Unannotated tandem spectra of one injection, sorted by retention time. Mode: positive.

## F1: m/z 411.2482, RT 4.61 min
133.082 36
137.073 39
147.097 100
148.091 32
159.119 49
163.122 41
169.079 37
177.110 49
197.139 32
207.074 47
221.061 31
243.119 31
251.902 68
252.126 43
261.134 36
267.058 69
267.164 33
295.232 41
307.114 44
314.120 50
317.134 55
322.206 41
326.181 51
332.871 36
362.914 43
374.856 32
376.212 56
385.275 44
388.914 36
390.887 50
393.233 44
402.303 55
408.737 34
408.768 54
409.056 34
409.744 35

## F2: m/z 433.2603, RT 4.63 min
101.058 7
103.076 18
103.098 5
104.079 8
117.092 9
123.112 6
133.086 12
147.103 19
151.087 8
167.073 5
189.107 5
191.130 6
195.129 5
201.127 5
209.141 6
217.099 6
224.129 6
248.905 7
253.147 6
315.179 11
319.194 5
321.220 7
333.206 6
359.240 5
374.901 7
391.075 9
399.241 6
414.218 5
417.218 9
430.753 15
431.233 5
431.304 6
433.259 100

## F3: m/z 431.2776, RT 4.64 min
89.061 38
103.074 100
109.075 27
117.090 77
131.107 22
133.089 41
147.097 55
153.097 19
161.115 35
165.110 29
177.112 22
178.112 19
191.132 20
208.123 22
208.970 22
209.125 21
209.155 21
219.159 19
239.164 23
240.231 34
251.911 22
270.148 22
298.263 30
299.278 20
315.152 24
339.297 19
365.302 28
429.231 25
429.282 20

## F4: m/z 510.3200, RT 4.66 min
89.059 5
101.057 9
103.075 100
104.079 9
117.089 21
118.092 7
131.110 5
133.085 31
134.090 7
147.102 51
161.116 18
175.104 5
177.112 35
178.114 9
180.105 5
191.129 19
193.142 8
219.127 9
221.138 7
223.156 5
224.164 5
240.152 6
249.167 7
253.158 8
267.177 5
289.156 5
295.196 6
297.196 6
337.225 6
367.227 8
498.492 16
507.288 8
507.498 32
508.008 5
508.258 6
508.770 5

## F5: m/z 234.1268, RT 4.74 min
88.076 40
160.087 35
176.953 15
188.978 37
194.962 51
204.002 100
212.970 74
214.123 52
215.247 44
216.966 26
218.088 28
221.093 45
222.008 56
222.749 36
222.821 33
223.243 50
223.759 31
224.049 47
224.136 26
224.277 35
225.124 41
225.933 25
231.732 14

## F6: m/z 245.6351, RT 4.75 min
112.993 9
127.087 7
134.941 19
176.959 7
181.050 10
188.971 8
196.978 5
198.850 8
212.977 14
214.118 11
215.987 7
216.098 7
221.071 10
222.015 8
223.016 5
223.118 10
223.245 9
224.118 12
225.118 10
227.117 8
228.163 7
230.980 8
232.124 38
232.862 4
234.126 100
234.221 10
234.251 8
234.887 6
235.218 12
237.951 12
240.018 42
240.945 12
241.236 9
243.130 77
244.132 11

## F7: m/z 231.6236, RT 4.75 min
89.078 20
167.950 52
170.082 100
194.965 54
197.127 66
204.007 58
214.117 56
222.003 74
222.809 21
224.882 13
224.984 51
226.930 14

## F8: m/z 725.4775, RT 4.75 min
103.075 6
147.104 7
352.254 28
374.233 100
375.235 32
376.237 6
528.201 8
546.844 14
547.355 8
547.856 5
548.354 6
722.471 9
722.972 7
723.476 6
723.955 6
725.473 49

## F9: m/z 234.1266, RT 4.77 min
134.018 48
150.985 44
160.956 43
170.963 34
171.110 40
177.042 34
178.962 45
205.110 26
212.980 41
222.007 62
222.077 39
225.086 14
225.831 34
225.886 14
230.982 24
232.125 83
234.130 100

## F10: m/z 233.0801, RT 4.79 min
110.044 12
191.938 10
193.056 9
193.082 11
194.057 14
207.101 14
212.835 10
212.864 3
213.163 6
223.118 11
233.080 100

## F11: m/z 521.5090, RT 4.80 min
103.075 56
129.092 21
131.093 22
133.088 49
153.986 25
175.143 26
175.992 20
177.118 44
179.123 27
202.115 19
283.193 25
305.931 21
320.965 25
321.929 42
375.244 22
381.200 26
417.816 29
433.938 36
443.296 23
451.498 27
454.931 20
457.033 30
464.194 20
480.488 21
480.810 21
489.486 31
489.906 29
498.494 58
498.985 34
503.343 20
507.495 98
508.082 29
516.503 20
516.955 34
519.290 56
519.327 100

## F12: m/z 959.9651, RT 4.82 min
176.117 31
208.121 30
231.071 28
238.169 19
297.107 26
307.191 18
321.136 18
325.106 29
327.204 20
407.215 32
436.225 22
480.142 17
480.489 26
500.048 19
504.221 26
534.784 35
628.566 18
656.434 26
666.219 28
672.715 19
711.831 28
714.438 30
718.134 21
736.295 22
759.690 21
763.208 35
774.538 30
778.720 33
864.262 21
865.366 24
922.002 18
927.687 48
949.991 16
950.705 20
957.986 20
959.962 100

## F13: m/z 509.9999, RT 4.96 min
89.058 12
117.089 12
133.087 30
133.162 14
147.107 20
173.097 13
175.143 13
177.115 13
181.074 13
185.933 15
186.983 13
205.130 16
230.246 12
239.150 15
239.194 15
277.139 14
285.896 13
311.205 22
322.102 12
332.867 13
340.917 12
399.189 18
408.821 17
450.934 13
451.489 12
452.772 15
455.025 12
474.336 13
475.460 13
488.893 12
489.484 38
489.815 17
498.504 49
498.994 17
506.965 15
507.494 100

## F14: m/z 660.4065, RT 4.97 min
103.072 64
117.091 92
147.102 100
149.057 42
165.128 48
166.090 59
175.131 65
178.121 46
189.158 61
206.127 59
213.111 44
227.128 71
233.080 41
276.187 56
283.175 46
289.107 56
289.148 40
297.196 48
316.275 40
367.135 48
369.243 41
389.256 40
401.257 41
429.219 53
505.780 52
512.214 45
514.789 46
554.853 42
598.327 40
622.377 40
632.027 48
632.728 41
639.026 52
657.322 57
657.393 52
657.921 43

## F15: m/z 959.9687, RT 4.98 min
205.131 17
230.247 15
243.114 27
313.200 14
319.113 20
335.088 26
368.955 17
405.661 21
419.333 13
446.084 19
466.792 12
480.671 17
497.123 21
505.396 17
520.117 17
525.756 17
570.826 16
626.771 10
678.708 10
740.369 23
746.140 13
761.664 8
764.989 32
778.324 15
778.649 16
825.968 14
840.660 11
856.403 12
871.219 11
875.536 15
877.294 16
897.437 12
926.856 8
932.975 12
957.541 15
959.968 100

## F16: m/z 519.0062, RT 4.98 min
133.063 28
133.084 28
150.964 16
180.097 25
193.122 16
197.154 22
213.153 22
222.924 22
238.971 20
257.145 27
264.139 26
299.940 17
305.115 21
343.207 16
364.674 31
375.254 19
376.730 19
393.915 18
395.982 20
425.230 16
439.310 16
451.497 19
473.300 20
474.818 19
498.490 95
498.997 30
502.296 22
503.910 22
507.502 79
507.998 28
509.993 26
513.344 16
516.471 20
516.512 21
517.253 28
517.313 100

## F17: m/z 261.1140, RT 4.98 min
121.101 14
155.140 17
203.912 8
204.936 19
231.933 20
240.119 20
241.993 13
243.156 24
244.954 15
261.112 100

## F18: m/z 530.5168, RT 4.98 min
89.064 45
103.078 81
151.099 33
173.093 46
175.122 33
186.986 40
190.113 47
197.107 47
221.951 38
223.102 38
231.128 57
254.242 50
285.109 48
328.231 49
331.115 33
378.801 42
386.769 51
413.674 42
416.967 33
419.252 50
421.235 41
436.245 44
445.201 51
470.774 50
484.690 43
497.290 47
498.487 100
507.504 35
510.507 45
514.940 34
519.009 46
519.124 51
520.009 42
527.820 48
528.308 86
528.812 33

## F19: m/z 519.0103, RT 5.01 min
89.061 53
103.075 44
117.089 24
133.087 32
133.101 17
137.094 16
161.121 31
175.093 17
177.117 23
178.116 16
192.129 25
205.140 22
272.160 19
313.840 17
330.217 17
350.368 15
351.980 16
355.235 17
374.224 14
389.817 15
390.259 16
405.194 18
435.254 21
465.297 14
467.480 22
481.521 22
498.493 57
498.990 29
507.508 100
507.999 14
509.020 14
509.998 22
514.562 15
516.504 34
516.963 26
517.313 39

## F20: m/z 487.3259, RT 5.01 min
89.062 27
103.074 17
133.085 32
134.087 8
147.098 6
159.120 7
161.117 13
165.098 6
177.113 24
179.104 6
189.183 8
191.106 6
191.133 17
192.105 8
221.131 6
231.147 7
247.110 8
253.152 14
261.139 6
267.161 7
275.104 8
279.152 6
283.176 7
293.158 7
294.045 6
307.158 7
355.271 6
389.222 6
416.321 9
426.203 6
445.236 7
447.252 8
451.489 8
468.322 9
485.282 8
487.324 100

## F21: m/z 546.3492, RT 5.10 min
89.061 30
90.064 15
101.059 17
103.076 97
117.091 100
127.074 16
131.114 13
132.109 15
133.086 93
145.083 13
147.102 77
148.105 14
161.120 28
175.135 42
176.137 12
177.111 40
187.134 13
191.128 26
199.094 16
205.145 13
209.146 13
219.159 13
235.156 12
249.170 27
253.160 14
267.175 13
275.176 15
333.183 20
339.318 13
345.189 13
417.256 12
420.207 13
505.302 16
543.329 16
544.305 33
544.796 29

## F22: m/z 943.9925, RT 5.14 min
117.102 3
205.129 4
215.141 4
273.064 3
328.968 3
373.304 8
391.171 5
411.208 5
414.275 3
417.267 3
418.954 3
475.700 4
485.258 3
493.651 4
518.459 4
536.039 3
586.065 3
597.633 3
619.337 3
627.757 3
630.348 3
641.356 4
658.982 3
665.293 3
686.217 3
686.714 3
710.614 4
735.283 3
779.628 3
794.058 3
922.008 3
929.469 6
940.985 3
941.420 4
941.553 3
943.991 100

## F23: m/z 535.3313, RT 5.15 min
89.064 38
103.076 35
117.095 30
129.068 32
131.106 80
133.087 30
167.101 27
177.114 30
189.122 31
205.146 28
238.145 36
245.909 28
251.131 37
255.155 63
259.143 36
265.158 29
271.151 43
293.255 26
320.190 27
336.156 32
341.206 34
383.345 27
401.234 32
429.832 45
445.308 32
458.188 32
461.538 32
465.030 30
511.621 33
522.461 33
531.287 31
532.315 68
532.841 68
533.303 41
533.333 44
533.374 100

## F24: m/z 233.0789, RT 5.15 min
167.109 12
233.077 100

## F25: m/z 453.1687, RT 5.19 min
85.071 11
89.063 23
104.077 11
117.051 11
117.090 10
139.073 13
142.127 15
147.100 25
161.120 19
187.140 10
191.129 10
205.137 11
209.126 11
223.161 9
233.065 13
235.153 21
249.124 15
272.162 10
275.056 9
275.111 12
305.131 13
306.181 11
316.172 10
336.145 10
373.222 14
392.737 11
423.732 10
424.220 10
437.199 21
439.738 10
453.167 100

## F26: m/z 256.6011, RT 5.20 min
105.076 17
116.992 18
121.104 19
135.080 66
136.988 13
146.999 17
153.004 15
154.997 16
162.973 15
169.047 6
173.012 37
177.008 12
178.056 23
214.979 19
227.033 24
227.055 15
235.133 28
236.087 59
236.942 27
237.001 11
239.144 24
241.019 19
244.135 18
245.089 43
247.091 35
254.100 100
254.843 5

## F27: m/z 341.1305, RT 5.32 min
96.052 3
99.081 3
127.112 3
136.922 4
154.933 10
163.083 3
164.087 3
172.941 6
173.941 3
190.953 25
192.949 3
202.103 3
208.917 3
208.965 10
225.148 3
249.121 4
266.214 3
288.934 5
298.909 3
300.127 4
305.105 3
320.887 3
323.120 11
325.151 4
325.256 7
326.862 4
331.340 3
339.121 6
339.255 3
341.130 100

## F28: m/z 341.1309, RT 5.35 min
127.112 4
136.924 7
141.095 3
153.020 2
154.931 7
159.084 2
172.942 8
174.937 3
190.953 31
207.164 2
208.902 3
208.961 5
212.892 2
240.227 5
270.148 3
289.133 4
295.848 3
305.104 6
306.112 4
321.911 2
323.113 10
323.215 2
323.250 2
323.346 2
324.127 4
334.179 2
339.177 2
339.308 4
341.130 100

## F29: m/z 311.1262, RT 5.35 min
125.100 6
137.072 4
142.937 25
173.123 2
238.882 3
247.088 4
268.267 5
292.145 3
293.209 6
294.273 5
309.202 6
311.124 100

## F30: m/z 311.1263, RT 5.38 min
85.103 9
97.067 2
105.072 7
113.129 9
121.063 6
133.106 8
142.938 31
149.057 5
195.137 10
217.199 7
249.221 14
277.098 9
292.951 5
293.211 11
294.224 8
303.177 2
309.168 6
309.305 6
311.125 100

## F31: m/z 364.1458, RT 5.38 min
101.006 21
107.052 33
138.922 28
151.094 30
172.941 47
175.939 24
190.943 23
214.979 19
226.260 25
235.083 12
248.151 20
334.092 31
341.132 100
343.138 22
344.208 26
344.680 23
345.122 17
345.321 29
347.257 12
359.146 38
359.405 17
360.145 49
361.148 7
362.332 19

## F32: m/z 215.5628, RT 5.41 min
105.033 100
106.034 44
150.004 20
160.990 16
168.014 16
174.971 22
179.007 22
192.986 18
195.050 36
197.008 12
198.024 12
199.096 14
204.054 16
207.066 24

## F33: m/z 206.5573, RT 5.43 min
105.033 100
106.036 19
106.878 10
149.091 19
160.988 16
161.992 15
165.112 17
173.020 17
179.999 14
188.974 22
191.029 17
197.007 40
203.058 21

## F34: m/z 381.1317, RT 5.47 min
196.913 50
209.026 37
222.089 30
227.117 34
240.098 33
255.083 24
257.884 56
261.173 41
279.988 36
287.128 9
305.120 24
309.319 14
318.224 26
327.940 27
334.881 19
335.179 20
335.220 21
340.227 29
341.129 42
341.185 34
341.235 31
344.259 36
359.144 100
361.276 26
362.237 26
362.869 28
363.190 45
363.842 24
364.149 30
365.712 23
377.145 29
378.861 47
379.245 27

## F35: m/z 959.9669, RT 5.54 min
195.117 14
215.062 18
302.301 14
308.247 12
370.132 11
395.147 9
411.202 14
436.791 14
460.101 15
465.793 15
471.074 12
472.247 10
552.767 11
557.632 10
564.908 9
582.726 9
583.745 10
613.294 13
618.883 12
636.044 16
708.381 15
752.461 11
757.037 10
769.592 10
815.327 9
842.241 10
885.920 10
891.606 14
892.555 14
896.331 9
908.743 13
909.148 9
912.521 13
925.587 19
927.399 9
959.967 100

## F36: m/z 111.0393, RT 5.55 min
90.524 59
97.028 50
98.514 66
99.510 18
99.531 100
108.539 33

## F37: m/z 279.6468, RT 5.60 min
86.099 13
94.071 10
112.992 11
121.106 14
122.104 15
124.992 13
131.082 14
135.117 7
161.132 8
162.948 10
166.065 10
184.074 53
184.128 12
206.089 10
211.956 17
221.087 8
221.112 11
221.154 7
226.047 11
228.978 6
230.948 11
235.913 13
240.096 100
240.979 8
241.109 10
241.125 13
265.980 6
273.174 8
278.113 10

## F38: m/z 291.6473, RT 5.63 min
109.063 6
141.125 46
151.071 21
151.114 70
168.987 40
183.075 34
184.071 44
203.037 55
216.059 38
224.103 48
225.109 47
240.103 100
241.087 64
247.202 49
255.158 21
275.098 27
277.692 11
278.914 11
290.142 33

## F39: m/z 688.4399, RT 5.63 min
87.047 16
87.082 27
89.061 21
103.078 68
104.077 17
117.090 54
131.111 30
133.085 48
147.101 82
179.129 17
210.096 16
219.159 17
224.132 17
249.170 18
293.193 18
343.200 18
373.242 16
379.261 28
399.256 25
433.856 20
510.793 16
513.314 16
580.024 17
581.340 17
591.945 16
666.837 17
685.454 24
685.953 100
686.456 66
686.557 19

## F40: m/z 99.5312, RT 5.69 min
87.002 60
88.021 61
97.030 100

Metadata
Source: Homo sapiens
Instrument: maXis
Extract: ethanol-water 1:1
Method: C18 reverse phase, ESI positive, maXis
Material: facial skin swab
Clinical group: healthy
Title: Shiseido skin samples
Repository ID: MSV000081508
